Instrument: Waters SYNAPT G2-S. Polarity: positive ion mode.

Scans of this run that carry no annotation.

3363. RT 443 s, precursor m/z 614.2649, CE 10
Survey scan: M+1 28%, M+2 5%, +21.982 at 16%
251.0869;1465|287.1081;9999|288.1127;983|353.1510;917|354.1684;445|371.1656;2529|371.7209;510|372.1644;324|435.0824;315|440.2424;361|467.8268;297|470.1259;315|475.2476;287|510.8878;408|515.2028;973|515.2209;426|597.3051;482|614.2678;399

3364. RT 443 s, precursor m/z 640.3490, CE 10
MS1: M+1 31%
57.0700;3105|85.0645;1581|132.1052;1428|181.0808;5756|181.8848;1428|182.0855;2951|204.8926;2951|229.1058;6191|260.2010;3142|265.9860;1428|440.0399;2571|444.9752;1523|555.9386;1904|565.9351;1523|571.2112;2666|603.0768;2095|624.4023;1618|640.3506;9999

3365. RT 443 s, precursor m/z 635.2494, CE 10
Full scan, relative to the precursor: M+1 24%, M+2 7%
72.9478;861|218.0913;803|218.9773;1090|238.0122;918|250.7837;861|298.8158;803|304.0838;1721|325.9361;1606|413.3944;861|425.1830;2065|446.4449;861|453.2065;1319|487.2082;1492|534.6883;2180|551.7512;918|593.6271;1434|597.0205;1090|635.2488;9999

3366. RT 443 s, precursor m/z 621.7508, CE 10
67.9738;2307|76.9016;2307|85.0663;3537|94.0287;2751|98.0302;3383|155.8006;2768|231.0758;3383|245.2879;2461|297.3661;2922|306.2469;2307|306.6702;2768|381.0712;2461|396.1309;2307|402.1039;3999|426.0990;3537|486.1665;3537|492.9566;2922|500.1991;9999

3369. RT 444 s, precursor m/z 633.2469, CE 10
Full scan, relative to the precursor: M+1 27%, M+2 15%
92.9280;247|155.9411;216|193.8480;1442|281.9680;340|285.0650;330|355.7002;257|387.1295;371|406.9091;340|502.4937;247|522.2241;350|534.9963;268|570.4449;237|589.0699;278|589.9571;227|593.0397;278|619.4513;381|629.9454;237|633.2468;9999

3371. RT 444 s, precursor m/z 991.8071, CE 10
157.0951;5229|245.1229;3296|426.1913;3864|426.4441;6591|488.2097;5229|489.2072;2954|523.1283;2954|603.2645;3408|603.5275;3750|720.4366;3635|724.3548;3408|797.0505;3864|857.8372;3864|866.6135;3296|919.7696;4091|935.8992;7499|985.2950;5566|991.8047;9999

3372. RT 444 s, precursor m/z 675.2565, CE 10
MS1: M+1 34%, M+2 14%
87.0371;355|182.8091;1155|216.9740;578|339.1170;778|387.3564;355|431.1278;378|462.3052;600|469.6911;1844|544.3826;822|572.1483;333|592.6832;333|610.7487;333|610.8297;355|628.9659;733|633.1964;555|648.2849;400|651.2015;1355|675.2560;9999

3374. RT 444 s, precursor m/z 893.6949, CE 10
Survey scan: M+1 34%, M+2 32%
89.0561;1612|165.8305;1505|201.8272;1612|228.8983;1827|251.2061;2142|484.6959;1505|589.8935;1612|608.2239;4409|614.6110;1612|614.7957;1612|648.5389;1505|685.6614;3547|782.4434;1505|874.0126;1720|886.7636;2151|893.6844;9999|893.7040;4838

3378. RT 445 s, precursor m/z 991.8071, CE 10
212.1456;4057|247.1439;4340|307.2153;4245|357.1219;4812|375.1306;7109|383.2592;6225|545.3128;3962|557.2318;3679|585.2317;4245|620.8234;4621|629.8214;3679|630.3190;6225|784.4410;9999|824.4863;4812|827.4660;3774|871.4902;5092|985.2339;5283|991.8160;9369

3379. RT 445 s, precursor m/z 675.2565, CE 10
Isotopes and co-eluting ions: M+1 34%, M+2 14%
84.0226;820|110.0182;820|176.0003;768|183.1476;717|194.0553;768|364.7711;820|484.2902;768|486.0820;1947|524.4365;1230|557.0675;768|569.2803;717|582.2974;922|592.0823;1230|614.6598;717|619.0923;3945|658.2607;1691|675.2583;9999

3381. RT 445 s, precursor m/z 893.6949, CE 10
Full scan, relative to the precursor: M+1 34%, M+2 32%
71.0650;743|105.8947;743|156.8201;796|280.7433;743|386.9762;796|430.5292;743|504.0889;796|577.8271;743|619.9611;796|629.7808;1220|643.7935;1326|667.4143;1008|694.5410;1008|719.4351;796|734.6230;1061|778.2948;1804|868.6680;1008|893.6931;9999

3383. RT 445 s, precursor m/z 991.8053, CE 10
205.8365;3116|211.0673;2237|225.1890;1955|280.1595;1869|357.1190;2578|488.2059;1855|489.2217;2125|693.2403;1558|715.3431;3810|754.4404;1898|784.9268;2125|805.0413;3737|829.5346;1983|868.1223;2125|870.4691;3088|903.1476;1813|950.4546;1671|991.8081;9999

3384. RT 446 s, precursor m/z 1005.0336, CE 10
231.8106;2198|343.1761;3561|343.7021;2046|367.2313;2273|426.1402;2955|506.2224;2425|514.0560;3257|519.7150;3257|532.3300;2425|666.8101;2653|702.3414;4091|756.9216;3410|790.9421;2653|828.9067;5531|855.9241;2046|992.3176;2804|998.6633;4091|1005.0352;9999

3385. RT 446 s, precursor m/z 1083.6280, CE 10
88.9958;4973|157.0906;1174|206.0905;1006|220.1488;1201|260.2222;1229|399.2339;1312|501.8409;1509|516.3193;922|545.3165;893|675.2526;1257|679.0731;978|761.3887;1033|868.7659;9999|942.0632;1006|992.0673;1285|1001.5297;1089|1079.5697;1089|1083.6257;3547

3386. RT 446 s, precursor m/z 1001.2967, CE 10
219.8512;9999|244.1487;5478|349.0581;3972|395.1282;3562|497.2819;3425|571.9155;5068|579.2589;4794|617.7084;7807|637.2463;5615|708.1196;3698|715.3364;3857|738.0886;3698|856.3955;5341|891.2273;3562|932.4794;3835|965.5193;9042|995.7697;4794|1001.2845;3562

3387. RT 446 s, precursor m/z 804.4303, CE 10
87.0993;5756|226.1162;3788|334.2610;2727|366.7449;2878|500.2951;2727|529.3047;3029|530.2302;3029|536.6758;2878|605.0339;9999|654.3735;4243|669.9055;3937|680.8846;5604|683.3156;3482|707.7294;3482|713.4382;5454|744.5386;2727|774.6122;5454|775.5660;2878

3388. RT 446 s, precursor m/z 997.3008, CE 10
139.1097;5641|150.0057;8721|183.1491;5385|255.8328;6668|261.0818;6157|426.2184;7439|544.3071;5896|556.2984;6157|713.3274;6157|738.7620;7695|745.8749;5641|751.3345;5641|772.4407;6157|809.2210;6923|863.7632;7695|881.4764;6923|910.4618;9999|997.2905;8721

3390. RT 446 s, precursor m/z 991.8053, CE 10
198.0839;2023|357.1233;2057|375.1291;2091|630.3193;2334|698.3124;2563|704.8541;2124|715.3239;1966|715.3425;6396|757.4658;1720|859.0919;1720|886.0234;1854|902.5197;1888|903.1981;1888|903.8657;1720|983.1313;2629|987.3050;2732|988.0588;1651|991.8060;9999

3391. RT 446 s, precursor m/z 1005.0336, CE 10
228.1352;407|268.0959;763|304.0678;9999|304.0935;542|314.1729;424|613.1545;525|628.2810;1067|638.2667;475|776.2256;542|805.5074;492|909.0443;695|914.9579;542|942.5489;407|951.8525;525|991.5667;441|992.3074;1102|992.5424;831|1005.0399;2119

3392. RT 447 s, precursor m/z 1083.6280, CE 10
80.0022;4790|222.8186;6666|394.1050;3957|457.2783;4375|516.3130;9162|539.6770;4375|545.3071;5833|643.3828;4375|726.4380;4375|754.5660;5833|785.2467;4375|790.0327;5414|802.6371;4166|816.2387;8123|854.5143;4790|996.1899;4166|1006.2935;6042|1083.6235;9999

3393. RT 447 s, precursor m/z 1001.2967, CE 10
228.7501;724|246.2332;9999|249.1977;870|325.1710;724|456.3578;773|508.1444;773|526.5178;773|526.8045;724|573.7245;2561|594.1014;2125|649.3022;1352|663.3729;918|765.8163;1449|836.4869;1063|870.1937;1352|888.5890;1256|987.6552;773|989.8750;1352

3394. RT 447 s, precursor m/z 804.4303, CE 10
141.9765;3571|207.1479;4047|212.1378;9047|325.9943;9999|350.2142;9999|368.7043;3808|426.0012;3571|530.5880;3808|573.5561;3808|609.2319;6430|617.6108;6664|623.1412;4284|625.3034;6664|654.4183;7856|666.4764;3808|699.3359;5000|736.2669;4047|795.5463;4284

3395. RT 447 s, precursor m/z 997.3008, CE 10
60.9713;4614|187.0864;4870|212.1507;5639|281.0337;5126|340.2059;9228|382.2515;5126|430.1993;5639|490.2357;6410|591.2732;6923|611.5001;6152|733.8731;4101|743.7869;4870|748.2584;4101|880.5099;9999|930.4985;7948|939.6186;4101|953.8391;6410|989.9094;5385

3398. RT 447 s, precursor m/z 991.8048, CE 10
300.3236;7182|322.0137;7692|416.5033;5898|481.8009;5513|550.4105;7561|622.1287;5513|715.3309;6026|776.4090;7561|827.5867;5898|894.6989;6153|903.5255;8332|904.7360;7561|919.7093;9999|925.6050;7561|934.2988;9104|938.9977;7561|952.4897;6666|991.8090;7238

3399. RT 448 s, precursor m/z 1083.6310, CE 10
106.0005;7240|202.1147;3103|298.1745;2328|298.2129;2413|299.2164;2500|314.3659;2413|314.7020;9999|355.2262;3535|495.2704;2500|547.3225;3879|589.1583;2241|605.3322;3706|669.4766;2328|803.8215;3188|808.4627;2328|835.4555;3103|839.0975;3706|1083.6288;5087

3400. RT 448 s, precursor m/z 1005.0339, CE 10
59.8884;3354|289.1696;1484|335.8923;1032|420.2023;1225|475.8073;3872|517.2009;2387|578.7455;1548|582.1732;2580|634.7546;1032|656.2365;1161|660.7228;1161|770.4012;1548|888.6479;9999|901.4495;1225|928.1902;3161|942.8691;2064|988.4590;1032|998.9860;1420

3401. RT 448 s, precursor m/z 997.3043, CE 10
99.0550;2727|124.1116;2910|130.1384;2727|270.1761;3454|458.4342;8363|460.2206;4182|633.6597;3274|712.1969;5820|715.4011;4182|716.6696;2727|738.0945;2910|863.8712;9818|904.9899;2727|926.0703;4182|932.5345;4362|987.5412;9999|990.5786;7455|997.2924;6816

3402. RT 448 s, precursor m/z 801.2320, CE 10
78.0943;1830|122.8936;1708|129.1008;2420|134.9983;1708|230.8274;2073|235.1377;1830|251.1438;2439|307.2123;3171|342.2924;1830|388.0953;1708|410.2740;2439|440.1890;9999|533.2349;3049|614.6785;3537|678.9285;1830|735.0468;1830|748.9496;2683|749.4485;5000

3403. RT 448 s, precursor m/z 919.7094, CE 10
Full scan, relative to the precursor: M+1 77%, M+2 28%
212.7780;9999|362.7621;1238|406.0272;495|406.1646;1083|414.0678;1300|427.2115;898|507.3600;898|547.0640;959|554.5473;1919|578.9011;681|585.2269;836|704.9781;557|715.3308;588|757.4789;898|766.5385;1177|810.8564;588|876.7720;619|919.7090;6782

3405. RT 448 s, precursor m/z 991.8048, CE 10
99.0856;2500|120.0801;6176|216.0955;2793|261.0865;3823|375.1246;3969|381.2481;4265|381.2823;2646|516.3079;3088|586.2260;3235|603.2628;6323|651.3634;3969|670.8450;3235|715.3331;5883|804.4349;2500|862.4636;2500|903.5433;3530|919.4951;3088|984.9028;9999
